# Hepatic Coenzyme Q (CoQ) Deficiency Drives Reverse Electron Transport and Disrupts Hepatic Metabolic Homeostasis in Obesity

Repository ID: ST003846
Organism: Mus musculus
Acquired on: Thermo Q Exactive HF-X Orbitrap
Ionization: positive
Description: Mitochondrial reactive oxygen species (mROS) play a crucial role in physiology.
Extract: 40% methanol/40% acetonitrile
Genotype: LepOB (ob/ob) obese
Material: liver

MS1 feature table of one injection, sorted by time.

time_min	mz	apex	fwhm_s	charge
7.83	449.337	1.9e4	54	-
7.85	302.206	2.1e4	102	-
7.85	196.885	1.6e4	20	-
7.85	227.176	1.5e4	73	-
7.88	179.035	6.1e4	23	-
7.88	194.079	3.0e4	84	-
7.88	198.008	1.5e4	7	-
7.90	164.007	3.5e4	84	-
7.92	184.980	8.1e4	8	-
7.92	334.186	7.2e4	11	-
7.92	224.972	4.7e4	7	-
7.92	279.039	4.7e4	7	-
7.92	162.998	3.8e4	8	-
7.92	290.944	2.9e4	8	-
7.92	217.155	2.2e4	15	-
7.95	335.125	5.9e4	44	-
7.95	393.298	5.0e4	46	-
7.95	344.089	2.7e4	11	-
7.95	152.949	2.4e4	48	-
7.95	366.071	2.4e4	8	-
7.95	259.010	2.2e4	7	-
7.95	295.098	1.6e4	39	-
7.97	322.107	1.6e5	8	1
7.97	88.040	8.6e4	10	-
7.97	192.025	4.6e4	8	-
7.97	214.006	4.3e4	7	-
7.97	253.998	2.0e4	5	-
7.97	250.892	1.7e4	23	-
7.97	172.170	1.5e4	122	-
7.99	144.928	7.4e4	27	-
8.01	332.170	1.3e5	11	1
8.01	274.910	7.6e4	21	-
8.01	115.087	3.3e4	15	-
8.01	374.858	2.7e4	20	-
8.01	296.918	2.1e4	24	-
8.01	369.213	1.8e4	25	-
8.01	402.882	1.6e4	20	-
8.04	214.059	1.1e5	11	-
8.04	162.009	6.9e4	87	-
8.04	220.067	6.3e4	10	-
8.04	293.103	2.5e4	69	-
8.04	574.095	2.2e4	7	-
8.04	242.049	1.8e4	6	-
8.04	316.188	1.7e4	61	-
8.04	70.066	1.6e4	14	-
8.06	113.071	3.8e4	11	-
8.06	320.170	2.3e4	9	-
8.06	193.009	1.6e4	8	-
8.06	316.921	1.5e4	17	-
8.08	318.900	3.3e4	24	-
8.08	276.192	2.5e4	7	-
8.10	288.144	1.8e5	8	1
8.10	133.061	1.4e5	14	-
8.10	177.025	3.9e4	14	-
8.10	199.007	1.5e4	8	-
8.13	786.165	1.3e5	7	1
8.13	168.946	1.1e5	27	-
8.13	134.081	5.2e4	7	-
8.13	116.071	4.5e4	10	-
8.13	87.056	2.7e4	14	-
8.13	808.147	2.6e4	7	-
8.13	215.126	1.9e4	94	-
8.15	392.907	1.8e4	24	-
8.15	416.868	1.6e4	21	-
8.18	234.918	1.9e5	47	-
8.18	326.108	5.4e4	9	-
8.18	308.097	2.4e4	9	-
8.18	348.090	2.3e4	10	-
8.18	320.918	2.2e4	21	-
8.18	357.213	2.1e4	17	-
8.20	202.922	1.3e5	27	-
8.20	244.932	9.2e4	27	-
8.20	268.893	7.2e4	21	-
8.20	340.882	3.0e4	23	-
8.20	326.935	2.7e4	25	-
8.20	334.865	2.5e4	23	-
8.20	261.110	2.4e4	85	-
8.20	193.131	2.4e4	90	-
8.20	308.886	2.2e4	20	-
8.20	344.880	2.0e4	18	-
8.20	250.949	2.0e4	21	-
8.20	368.946	1.7e4	23	-
8.20	386.890	1.7e4	11	-
8.20	226.988	1.7e4	40	-
8.20	144.063	1.5e4	24	-
8.23	309.129	5.3e4	6	-
8.23	278.908	1.9e4	23	-
8.25	175.071	1.2e5	9	-
8.25	353.946	4.1e4	8	-
8.25	331.111	3.0e4	6	-
8.25	195.173	1.8e4	57	-
8.28	367.121	1.4e5	5	-
8.28	441.155	1.2e5	7	1
8.28	253.999	8.8e4	10	-
8.28	389.258	8.2e4	130	-
8.28	124.087	6.1e4	117	-
8.28	111.092	5.5e4	216	-
8.28	319.970	4.8e4	8	-
8.28	298.097	4.5e4	6	-
8.28	298.187	4.4e4	56	-
